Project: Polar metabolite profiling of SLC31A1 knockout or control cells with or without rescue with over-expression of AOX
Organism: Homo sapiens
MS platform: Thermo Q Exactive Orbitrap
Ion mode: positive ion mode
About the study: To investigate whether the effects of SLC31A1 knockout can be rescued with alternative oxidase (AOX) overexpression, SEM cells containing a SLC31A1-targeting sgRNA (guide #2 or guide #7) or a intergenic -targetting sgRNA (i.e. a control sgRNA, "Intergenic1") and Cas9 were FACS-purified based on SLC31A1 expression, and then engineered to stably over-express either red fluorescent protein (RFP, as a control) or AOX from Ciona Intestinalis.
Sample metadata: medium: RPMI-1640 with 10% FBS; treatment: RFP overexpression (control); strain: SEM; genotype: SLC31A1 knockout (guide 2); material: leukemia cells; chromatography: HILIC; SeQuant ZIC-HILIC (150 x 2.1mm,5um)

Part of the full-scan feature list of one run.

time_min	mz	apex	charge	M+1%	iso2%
7.74	173.092	3.9e5	-	-	-
7.74	168.077	1.6e5	-	-	-
7.74	292.083	1.1e5	-	-	-
7.74	347.058	4.9e4	-	-	-
7.74	442.154	4.2e4	-	-	-
7.77	244.129	1.3e5	-	-	-
7.77	349.086	8.6e4	-	-	-
7.77	256.045	7.4e4	-	-	-
7.77	140.126	4.8e4	-	-	-
7.77	393.290	4.4e4	-	-	-
7.79	359.038	2.7e5	-	-	-
7.79	213.124	1.6e5	-	-	-
7.79	243.097	1.2e5	-	-	-
7.79	528.101	9.5e4	-	-	-
7.79	253.111	8.4e4	-	-	-
7.79	394.104	6.6e4	-	-	-
7.79	209.003	6.1e4	-	-	-
7.79	228.035	5.1e4	-	-	-
7.82	172.061	2.7e5	-	-	-
7.82	358.042	6.4e4	-	-	-
7.82	270.118	5.7e4	-	-	-
7.84	163.071	1.9e5	-	-	-
7.84	151.029	1.4e5	-	-	-
7.84	148.097	1.2e5	-	-	-
7.84	121.040	8.9e4	-	-	-
7.84	336.128	7.1e4	-	-	-
7.84	415.097	6.8e4	-	-	-
7.84	444.378	6.7e4	-	-	-
7.84	207.124	6.7e4	-	-	-
7.84	178.050	4.7e4	-	-	-
7.87	149.027	2.9e5	-	-	-
7.87	195.061	2.7e5	-	-	-
7.87	403.097	2.6e5	1	24	-
7.87	331.043	2.5e5	-	-	-
7.87	295.084	2.3e5	-	-	-
7.87	160.024	2.1e5	-	-	-
7.87	196.060	1.8e5	-	-	-
7.87	221.065	1.5e5	-	-	-
7.87	500.105	1.4e5	-	-	-
7.87	178.123	1.2e5	-	-	-
7.87	154.044	9.3e4	-	-	-
7.87	294.118	8.7e4	-	-	-
7.87	370.133	8.0e4	-	-	-
7.87	130.086	6.6e4	-	-	-
7.87	384.091	5.9e4	-	-	-
7.89	362.085	1.4e5	-	-	-
7.89	264.107	1.1e5	-	-	-
7.89	334.113	1.1e5	-	-	-
7.89	136.062	1.1e5	-	-	-
7.89	502.121	1.1e5	-	-	-
7.89	400.124	1.0e5	-	-	-
7.89	198.040	1.0e5	-	-	-
7.89	584.144	6.3e4	-	-	-
7.92	385.127	3.2e5	-	-	-
7.92	233.085	2.8e5	-	-	-
7.92	363.091	2.7e5	-	-	-
7.92	258.061	2.3e5	-	-	-
7.92	326.088	2.0e5	-	-	-
7.92	214.091	1.6e5	-	-	-
7.92	316.063	1.5e5	-	-	-
7.92	232.101	1.3e5	-	-	-
7.92	178.035	1.3e5	-	-	-
7.92	287.087	1.0e5	-	-	-
7.92	161.165	9.0e4	-	-	-
7.92	332.061	8.9e4	-	-	-
7.92	336.092	6.8e4	-	-	-
7.92	74.024	6.7e4	-	-	-
7.92	311.108	5.8e4	-	-	-
7.94	192.039	2.1e5	-	-	-
7.94	390.113	2.0e5	-	-	-
7.94	271.092	2.0e5	-	-	-
7.94	471.113	1.4e5	-	-	-
7.94	302.052	1.4e5	-	-	-
7.94	333.059	1.1e5	-	-	-
7.94	217.071	1.0e5	-	-	-
7.94	376.134	9.4e4	-	-	-
7.94	192.065	9.3e4	-	-	-
7.94	297.097	9.2e4	-	-	-
7.94	305.001	8.8e4	-	-	-
7.94	316.101	8.0e4	-	-	-
7.94	133.069	7.0e4	-	-	-
7.94	368.117	5.0e4	-	-	-
7.97	413.062	1.4e5	-	-	-
7.97	140.071	8.9e4	-	-	-
7.97	433.108	7.5e4	-	-	-
7.99	338.049	4.0e5	-	-	-
7.99	340.046	4.0e5	-	-	-
7.99	173.021	3.5e5	-	-	-
7.99	810.128	3.4e5	1	30	-
7.99	719.053	2.8e5	-	-	-
7.99	446.052	2.5e5	-	-	-
7.99	98.984	2.5e5	-	-	-
7.99	336.052	2.3e5	-	-	-
7.99	444.055	2.0e5	-	-	-
7.99	499.056	1.9e5	-	-	-
7.99	497.059	1.7e5	-	-	-
7.99	285.013	1.5e5	-	-	-
7.99	177.043	1.5e5	-	-	-
7.99	179.040	1.4e5	-	-	-
7.99	707.070	1.4e5	-	-	-
7.99	342.043	1.4e5	-	-	-
7.99	140.011	1.3e5	-	-	-
7.99	582.128	1.2e5	-	-	-
7.99	399.087	1.1e5	-	-	-
7.99	721.050	1.0e5	-	-	-
7.99	158.081	9.9e4	-	-	-
7.99	127.050	9.1e4	-	-	-
7.99	491.100	8.2e4	-	-	-
7.99	250.988	7.2e4	-	-	-
7.99	600.139	6.7e4	-	-	-
8.02	210.061	3.9e5	-	-	-
8.02	566.133	3.5e5	1	32	-
8.02	229.082	2.9e5	-	-	-
8.02	167.034	2.6e5	-	-	-
8.02	307.065	2.4e5	-	-	-
8.02	185.045	2.2e5	-	-	-
8.02	208.045	2.2e5	-	-	-
8.02	227.103	2.2e5	-	-	-
8.02	160.060	2.1e5	-	-	-
8.02	344.089	2.0e5	-	-	-
8.02	214.032	1.9e5	-	-	-
8.02	494.150	1.7e5	-	-	-
8.02	206.066	1.6e5	-	-	-
8.02	199.071	1.5e5	-	-	-
8.02	273.072	1.3e5	-	-	-
8.02	602.156	1.3e5	-	-	-
8.02	245.113	1.2e5	-	-	-
8.02	194.085	1.2e5	-	-	-
8.02	287.076	1.1e5	-	-	-
8.02	227.066	1.0e5	-	-	-
8.02	143.045	9.8e4	-	-	-
8.02	554.132	9.8e4	-	-	-
8.02	572.143	9.1e4	-	-	-
8.02	347.107	8.7e4	-	-	-
8.02	180.087	8.6e4	-	-	-
8.02	211.071	7.4e4	-	-	-
8.02	297.069	7.2e4	-	-	-
8.02	181.061	7.1e4	-	-	-
8.02	446.086	6.9e4	-	-	-
8.04	430.090	3.5e5	-	-	-
8.04	260.076	3.2e5	-	-	-
8.04	258.080	2.8e5	-	-	-
8.04	315.080	2.7e5	-	-	-
8.04	336.072	2.2e5	-	-	-
8.04	174.076	2.2e5	-	-	-
8.04	246.061	2.1e5	-	-	-
8.04	359.107	1.9e5	-	-	-
8.04	245.076	1.8e5	-	-	-
8.04	193.047	1.8e5	-	-	-
8.04	233.066	1.6e5	-	-	-
8.04	146.045	1.4e5	-	-	-
8.04	335.097	1.3e5	-	-	-
8.04	387.089	1.1e5	-	-	-
8.04	261.072	1.0e5	-	-	-
8.04	140.034	7.3e4	-	-	-
8.04	157.050	6.7e4	-	-	-
8.04	205.082	6.5e4	-	-	-
8.04	330.129	6.3e4	-	-	-
8.06	308.078	2.0e5	-	-	-
8.06	410.072	1.9e5	-	-	-
8.06	290.055	7.7e4	-	-	-
8.06	317.085	7.2e4	-	-	-
8.06	305.086	6.8e4	-	-	-
8.06	303.118	5.7e4	-	-	-
8.09	304.065	3.1e5	-	-	-
8.09	291.052	3.0e5	-	-	-
8.09	190.071	3.0e5	-	-	-
8.09	142.050	2.8e5	-	-	-
8.09	90.055	2.4e5	-	-	-
8.09	218.066	2.4e5	-	-	-
8.09	208.082	1.9e5	-	-	-
8.09	313.033	1.4e5	-	-	-
8.09	482.094	1.4e5	-	-	-
8.09	352.123	1.0e5	-	-	-
8.09	374.106	7.5e4	-	-	-
8.09	175.071	6.3e4	-	-	-
8.09	327.080	4.9e4	-	-	-
8.11	239.066	3.3e5	-	-	-
8.11	232.043	2.4e5	-	-	-
8.11	106.086	1.7e5	-	-	-
8.11	264.071	1.4e5	-	-	-
8.11	147.029	1.4e5	-	-	-
8.11	333.080	1.3e5	-	-	-
8.11	238.082	8.8e4	-	-	-
8.11	323.079	7.9e4	-	-	-
8.11	331.064	7.1e4	-	-	-
8.11	141.139	7.1e4	-	-	-
8.11	175.043	7.0e4	-	-	-
8.11	234.077	6.9e4	-	-	-
8.11	358.054	6.2e4	-	-	-
8.11	274.080	6.2e4	-	-	-
8.11	249.080	6.1e4	-	-	-
8.11	368.117	5.3e4	-	-	-
8.14	216.087	3.2e5	-	-	-
8.14	303.068	1.5e5	-	-	-
8.14	516.119	7.9e4	-	-	-
8.16	407.081	1.9e5	-	-	-
8.16	322.095	5.6e4	-	-	-
8.16	171.040	4.4e4	-	-	-
8.19	263.087	2.3e5	-	-	-
